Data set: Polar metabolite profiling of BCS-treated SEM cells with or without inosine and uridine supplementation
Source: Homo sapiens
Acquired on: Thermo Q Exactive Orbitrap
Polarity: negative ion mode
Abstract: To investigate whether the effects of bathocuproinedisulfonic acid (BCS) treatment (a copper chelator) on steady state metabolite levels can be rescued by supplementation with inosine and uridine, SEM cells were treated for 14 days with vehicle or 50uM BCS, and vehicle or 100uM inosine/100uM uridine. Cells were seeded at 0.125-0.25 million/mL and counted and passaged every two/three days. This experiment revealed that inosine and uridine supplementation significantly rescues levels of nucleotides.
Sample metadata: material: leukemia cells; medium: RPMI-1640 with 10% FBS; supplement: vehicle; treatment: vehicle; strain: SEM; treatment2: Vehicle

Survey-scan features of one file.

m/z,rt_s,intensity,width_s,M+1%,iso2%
139.995,644,7.7e4,29,-,-
135.026,646,6.7e5,22,-,-
265.056,646,4.9e5,13,-,-
261.948,646,3.1e5,18,-,-
477.069,646,2.8e5,33,19,-
126.021,646,2.3e5,23,-,-
421.042,646,1.4e5,20,-,-
483.080,646,1.2e5,65,-,-
213.041,646,1.1e5,15,-,-
174.964,646,9.2e4,25,-,-
130.089,646,9.1e4,19,-,-
394.068,646,9.0e4,19,-,-
114.057,646,9.0e4,43,-,-
231.051,646,8.0e4,5,-,-
261.966,646,7.7e4,13,-,-
82.030,646,7.3e4,23,-,-
367.973,646,6.9e4,44,-,-
135.027,647,5.1e5,14,-,-
295.885,647,2.8e5,37,-,-
297.883,647,2.0e5,36,-,-
491.048,647,1.2e5,18,-,-
479.085,647,1.1e5,12,-,-
313.020,647,1.1e5,20,-,-
465.033,647,1.1e5,16,-,-
115.041,647,9.9e4,86,-,-
312.172,647,9.8e4,29,-,-
238.008,647,9.1e4,16,-,-
421.007,647,8.9e4,21,-,-
237.125,647,7.3e4,8,-,-
188.021,647,6.4e4,11,-,-
321.027,647,5.8e4,6,-,-
280.056,647,5.4e4,9,-,-
138.039,647,5.2e4,9,-,-
145.015,648,1.4e6,15,-,-
285.025,648,4.2e5,18,-,-
396.971,648,2.2e5,43,-,-
509.059,648,1.3e5,14,-,-
291.053,648,1.2e5,19,-,-
542.087,648,1.1e5,11,-,-
476.072,648,1.0e5,15,-,-
181.015,648,8.1e4,11,-,-
453.993,648,5.5e4,13,-,-
523.074,649,5.4e5,56,21,-
365.035,649,3.5e5,20,17,-
254.979,649,1.5e5,19,-,-
295.067,649,1.3e5,32,-,-
201.005,649,1.1e5,19,-,-
249.062,649,1.1e5,23,-,-
156.014,649,1.1e5,11,-,-
205.036,649,9.5e4,11,-,-
311.062,649,8.3e4,12,-,-
437.073,649,8.2e4,18,-,-
241.036,649,8.2e4,48,-,-
175.012,649,5.7e4,7,-,-
441.069,650,6.9e5,14,18,-
427.042,650,3.4e5,9,-,-
135.042,650,1.7e5,14,-,-
440.073,650,1.4e5,13,-,-
136.005,650,7.2e4,12,-,-
236.998,650,6.6e4,7,-,-
495.043,652,3.9e5,16,20,-
168.982,652,2.7e5,12,-,-
337.022,652,1.7e5,16,-,-
197.978,652,1.3e5,40,-,-
280.039,652,1.3e5,16,-,-
259.022,652,7.0e4,8,-,-
244.059,652,6.3e4,8,-,-
483.043,653,1.1e6,15,15,-
440.998,653,3.3e5,16,-,-
439.034,653,3.3e5,13,21,-
371.538,653,3.0e5,13,-,-
482.047,653,2.7e5,14,-,-
395.028,653,1.6e5,19,-,-
74.025,653,1.4e5,22,-,-
129.057,653,1.1e5,58,-,-
197.997,653,1.1e5,6,-,-
383.064,653,7.2e4,9,-,-
140.982,653,7.0e4,11,-,-
244.971,653,6.1e4,12,-,-
744.086,654,3.8e5,14,26,-
497.059,654,1.8e5,11,-,-
441.050,654,1.4e5,14,-,-
417.052,654,1.4e5,15,-,-
494.047,654,1.4e5,16,-,-
336.026,654,8.9e4,9,-,-
394.052,654,5.8e4,6,-,-
279.036,655,1.2e6,16,-,-
96.960,655,8.4e5,19,-,-
409.099,655,7.7e5,22,-,-
485.059,655,5.5e5,9,17,-
193.036,655,2.6e5,18,-,-
312.008,655,2.4e5,31,-,-
353.053,655,2.0e5,13,-,-
109.042,655,2.0e5,6,-,-
484.062,655,1.3e5,9,-,-
522.078,655,1.2e5,60,-,-
175.087,655,1.1e5,55,-,-
410.960,655,7.3e4,18,-,-
237.026,655,6.9e4,13,-,-
219.176,655,6.1e4,12,-,-
408.059,656,8.4e5,28,-,-
313.004,656,7.3e5,51,-,-
145.052,656,7.4e4,14,-,-
198.062,656,5.7e4,19,-,-
365.072,656,4.7e4,9,-,-
426.057,657,5.9e5,14,-,-
100.988,657,4.7e5,15,-,-
393.048,657,3.3e5,34,-,-
407.063,657,2.6e5,28,-,-
88.984,657,2.3e5,8,-,-
443.014,657,1.4e5,11,-,-
173.027,657,1.2e5,24,-,-
170.995,657,1.0e5,11,-,-
451.054,657,9.7e4,28,-,-
191.038,657,9.5e4,13,-,-
189.005,657,7.3e4,19,-,-
338.966,659,3.9e5,15,-,-
88.966,659,2.2e5,6,-,-
283.067,659,1.5e5,12,-,-
467.085,659,1.4e5,29,-,-
439.020,659,1.3e5,12,-,-
340.982,659,1.2e5,19,-,-
364.021,659,1.0e5,15,-,-
454.091,659,7.6e4,27,-,-
234.030,659,6.9e4,13,-,-
461.016,659,5.4e4,8,-,-
274.002,659,5.1e4,12,-,-
233.011,660,1.5e6,15,8,-
112.989,660,6.2e5,8,-,-
365.017,660,5.0e5,12,-,-
323.006,660,2.9e5,15,-,-
239.004,660,2.3e5,42,-,-
410.102,660,1.7e5,21,-,-
328.980,660,7.4e4,32,-,-
309.992,660,6.6e4,7,-,-
625.108,660,6.0e4,9,-,-
261.006,661,8.8e5,16,9,-
110.971,661,4.6e5,18,-,-
322.971,661,4.5e5,19,-,-
201.052,661,2.2e5,18,-,-
416.943,661,2.2e5,16,-,-
175.032,661,2.1e5,62,-,-
247.007,661,1.8e5,16,-,-
409.063,661,1.2e5,36,-,-
364.052,661,1.1e5,24,-,-
471.099,661,9.2e4,32,-,-
277.018,661,9.1e4,15,-,-
437.037,661,8.0e4,13,-,-
349.041,661,7.7e4,9,-,-
318.992,661,7.5e4,18,-,-
461.093,661,6.9e4,15,-,-
393.067,661,6.0e4,13,-,-
340.203,661,6.0e4,11,-,-
306.015,662,1.8e6,15,-,-
128.037,662,1.2e6,15,-,-
161.027,662,6.6e5,14,-,-
128.969,662,4.3e5,14,-,-
245.030,662,3.5e5,20,-,-
232.015,662,3.3e5,14,-,-
588.075,662,2.4e5,15,-,-
400.983,662,1.7e5,19,-,-
226.932,662,1.6e5,12,-,-
321.008,662,1.6e5,16,-,-
160.031,662,1.5e5,15,-,-
505.083,662,1.4e5,35,-,-
262.025,662,1.2e5,19,-,-
203.984,662,1.1e5,13,-,-
322.010,662,1.0e5,14,-,-
325.022,662,1.0e5,13,-,-
114.986,662,9.4e4,11,-,-
93.035,662,9.0e4,23,-,-
377.016,662,8.0e4,19,-,-
318.979,662,7.1e4,8,-,-
119.036,662,6.8e4,9,-,-
206.031,662,5.3e4,8,-,-
263.021,663,4.3e5,16,-,-
260.009,663,2.4e5,16,-,-
175.018,663,2.0e5,9,-,-
611.147,663,2.0e5,16,-,-
418.959,663,1.4e5,15,-,-
202.942,663,1.4e5,13,-,-
400.949,663,1.2e5,24,-,-
143.073,663,8.8e4,46,-,-
255.015,663,6.1e4,11,-,-
162.021,663,4.7e4,19,-,-
272.009,664,5.9e5,12,-,-
617.154,664,4.1e5,14,27,-
291.016,664,3.8e5,13,-,-
299.916,664,3.0e5,13,-,-
245.011,664,2.6e5,18,-,-
300.914,664,2.4e5,12,-,-
617.955,664,1.8e5,15,-,-
308.072,664,1.4e5,11,-,-
320.991,664,1.4e5,13,-,-
392.052,664,1.2e5,24,-,-
278.998,664,1.1e5,26,-,-
278.015,664,8.6e4,15,-,-
157.088,664,7.1e4,12,-,-
151.982,664,6.6e4,26,-,-
306.027,664,6.3e4,7,-,-
304.012,664,5.1e4,7,-,-
265.020,666,7.8e5,25,11,-
132.996,666,5.1e5,13,-,-
204.980,666,4.4e5,11,-,-
221.939,666,3.4e5,13,-,-
235.027,666,2.3e5,27,-,-
376.894,666,2.3e5,13,-,-
209.977,666,2.1e5,12,-,-
290.948,666,2.0e5,11,-,-
200.954,666,1.8e5,9,-,-
166.976,666,1.7e5,15,-,-
132.000,666,1.5e5,11,-,-
149.956,666,1.4e5,14,-,-
251.077,666,1.2e5,14,-,-
282.957,666,1.1e5,13,-,-
290.020,666,7.6e4,8,-,-
289.001,667,1.4e6,19,10,-
301.020,667,7.9e5,16,16,-
112.989,667,6.1e5,8,-,-
288.004,667,3.9e5,19,-,-
281.015,667,3.6e5,24,-,-
215.057,667,3.0e5,21,-,-
200.966,667,2.6e5,15,-,-
88.965,667,1.7e5,13,-,-
154.948,667,1.6e5,22,-,-
78.959,667,1.5e5,20,-,-
186.966,667,1.5e5,18,-,-
263.004,667,1.4e5,21,-,-
384.989,667,1.3e5,13,-,-
300.921,667,1.1e5,11,-,-
150.953,667,1.0e5,14,-,-
216.020,667,9.4e4,42,-,-
130.089,667,8.6e4,41,-,-
88.997,667,6.1e4,5,-,-
130.967,667,6.1e4,13,-,-
289.949,667,5.6e4,7,-,-
365.073,667,5.3e4,24,-,-
210.973,668,7.4e5,18,-,-
288.949,668,5.0e5,15,-,-
203.021,668,4.7e5,15,-,-
391.051,668,2.8e5,19,-,-
336.057,668,2.4e5,34,-,-
274.009,668,1.7e5,11,-,-
155.036,668,1.6e5,20,-,-
287.953,668,1.4e5,15,-,-
143.036,668,9.2e4,27,-,-
270.992,668,8.7e4,37,-,-
465.982,668,7.8e4,17,-,-
314.006,668,6.6e4,18,-,-
366.927,668,6.4e4,15,-,-
263.041,668,5.4e4,6,-,-
294.976,668,5.3e4,14,-,-
99.009,669,9.5e5,11,-,-
201.041,669,5.3e5,19,-,-
88.985,669,3.2e5,12,-,-
201.022,669,2.0e5,15,-,-
510.956,669,1.4e5,15,-,-
225.538,669,1.3e5,9,-,-
557.081,669,8.7e4,37,-,-
385.062,669,8.4e4,19,-,-
269.943,669,6.4e4,8,-,-
395.083,669,6.2e4,12,-,-
129.023,669,5.1e4,9,-,-
175.019,670,1.9e5,13,-,-
452.082,670,1.3e5,14,-,-
88.994,670,9.4e4,15,-,-
312.943,670,7.3e4,9,-,-
174.966,670,6.4e4,7,-,-
164.029,670,6.1e4,12,-,-
410.046,671,1.4e6,26,28,-
175.018,671,2.3e5,53,-,-
235.010,671,1.3e5,28,-,-
521.020,671,9.9e4,8,-,-
194.942,671,8.2e4,11,-,-
419.027,671,6.3e4,9,-,-
249.062,671,5.9e4,6,-,-
175.039,671,5.6e4,16,-,-
124.042,671,5.1e4,9,-,-
270.939,673,2.2e5,20,-,-
425.094,673,1.0e5,40,-,-
363.094,673,6.2e4,7,-,-
449.038,673,5.8e4,27,-,-
116.008,673,5.0e4,7,-,-
148.995,673,5.0e4,8,-,-
187.026,674,1.1e5,51,-,-
198.061,674,4.9e4,9,-,-
304.982,675,1.2e6,17,-,-
303.036,675,2.5e5,28,-,-
528.992,675,1.1e5,12,-,-
208.938,675,9.2e4,13,-,-
247.057,675,9.1e4,13,-,-
440.085,675,8.0e4,15,-,-
154.982,675,7.0e4,32,-,-
229.047,675,6.5e4,5,-,-
431.026,675,6.4e4,22,-,-
156.031,675,6.0e4,19,-,-
419.014,675,5.9e4,8,-,-
217.036,676,7.0e5,20,-,-
261.073,676,1.5e5,12,-,-
326.188,676,1.2e5,31,-,-
312.172,676,1.0e5,37,-,-
231.051,676,1.0e5,21,-,-
296.973,676,8.4e4,15,-,-
157.088,676,7.2e4,30,-,-
235.046,676,6.2e4,30,-,-
284.268,676,6.2e4,14,-,-
138.972,677,1.2e6,13,-,-
439.053,677,6.8e5,18,15,-
492.932,677,6.4e5,26,21,-
216.910,677,3.8e5,11,-,-
76.970,677,3.7e5,207,-,-
118.943,677,3.3e5,18,-,-
272.041,677,2.4e5,15,-,-
98.956,677,2.3e5,18,-,-
272.992,677,1.8e5,31,-,-
272.918,677,7.9e4,8,-,-
93.035,677,7.7e4,39,-,-
405.012,677,7.0e4,14,-,-
513.017,677,6.7e4,13,-,-
336.859,677,6.6e4,6,-,-
140.968,677,6.6e4,11,-,-
451.054,677,6.4e4,19,-,-
237.125,677,5.6e4,30,-,-
194.928,679,1.6e6,12,-,-
99.009,679,9.2e5,6,-,-
293.051,679,7.1e5,20,-,-
112.989,679,5.9e5,44,-,-
302.966,679,1.9e5,15,-,-
231.015,679,1.9e5,22,-,-
438.057,679,1.5e5,17,-,-
174.938,679,1.4e5,19,-,-
305.985,679,8.3e4,12,-,-
197.914,679,6.6e4,18,-,-
186.005,680,5.2e5,22,-,-
391.020,680,2.6e5,15,-,-
98.967,680,1.6e5,282,-,-
200.998,680,1.2e5,53,-,-
196.924,680,1.1e5,15,-,-
218.039,680,8.2e4,15,-,-
435.009,680,5.8e4,20,-,-
310.969,680,5.7e4,8,-,-
393.037,681,1.7e5,28,-,-
112.005,681,9.2e4,43,-,-
529.955,681,5.9e4,6,-,-
513.090,682,5.1e5,25,23,-
288.987,682,2.7e5,20,-,-
142.016,682,2.6e5,20,-,-
197.978,682,1.5e5,19,-,-
441.033,682,8.4e4,14,-,-
494.083,682,6.3e4,7,-,-
190.951,682,5.4e4,11,-,-
438.034,682,4.5e4,13,-,-
99.009,683,8.7e5,20,6,-
463.003,683,7.2e5,17,15,-
495.079,683,2.2e5,21,-,-
512.094,683,1.3e5,20,-,-
170.995,683,1.3e5,24,-,-
602.898,683,1.1e5,13,-,-
465.069,683,1.0e5,33,-,-
594.926,683,9.6e4,15,-,-
294.055,683,8.1e4,21,-,-
421.043,683,7.3e4,38,-,-
390.048,683,6.7e4,58,-,-
467.068,683,6.4e4,14,-,-
395.000,683,3.8e4,15,-,-
351.038,684,4.1e5,18,-,-
375.038,684,3.4e5,20,-,-
442.017,684,2.9e5,24,-,-
199.008,684,1.2e5,32,-,-
431.014,684,9.2e4,22,-,-
551.069,684,8.1e4,17,-,-
379.069,684,5.7e4,11,-,-
583.059,684,5.0e4,8,-,-
174.966,684,4.9e4,5,-,-
333.028,684,4.9e4,7,-,-
390.036,686,1.4e6,28,-,-
251.962,686,1.1e6,19,25,-
402.995,686,5.5e5,19,17,-
212.990,686,3.6e5,17,-,-
217.016,686,3.2e5,46,-,-
511.074,686,2.7e5,32,-,-
423.058,686,2.2e5,21,-,-
392.903,686,1.8e5,17,-,-
510.078,686,9.0e4,22,-,-
564.953,686,9.0e4,20,-,-
422.039,686,8.5e4,26,-,-
526.912,686,7.6e4,17,-,-
158.926,686,7.5e4,27,-,-
371.975,686,6.2e4,8,-,-
126.990,686,6.2e4,11,-,-
139.024,686,6.0e4,27,-,-
231.000,686,5.6e4,8,-,-
413.014,686,4.1e4,20,-,-
365.036,687,1.4e6,18,16,4
87.009,687,8.8e5,44,-,-
125.026,687,3.7e5,22,-,-
305.062,687,1.4e5,14,-,-
293.997,687,1.4e5,18,-,-
252.960,687,1.3e5,18,-,-
111.021,687,1.3e5,25,-,-
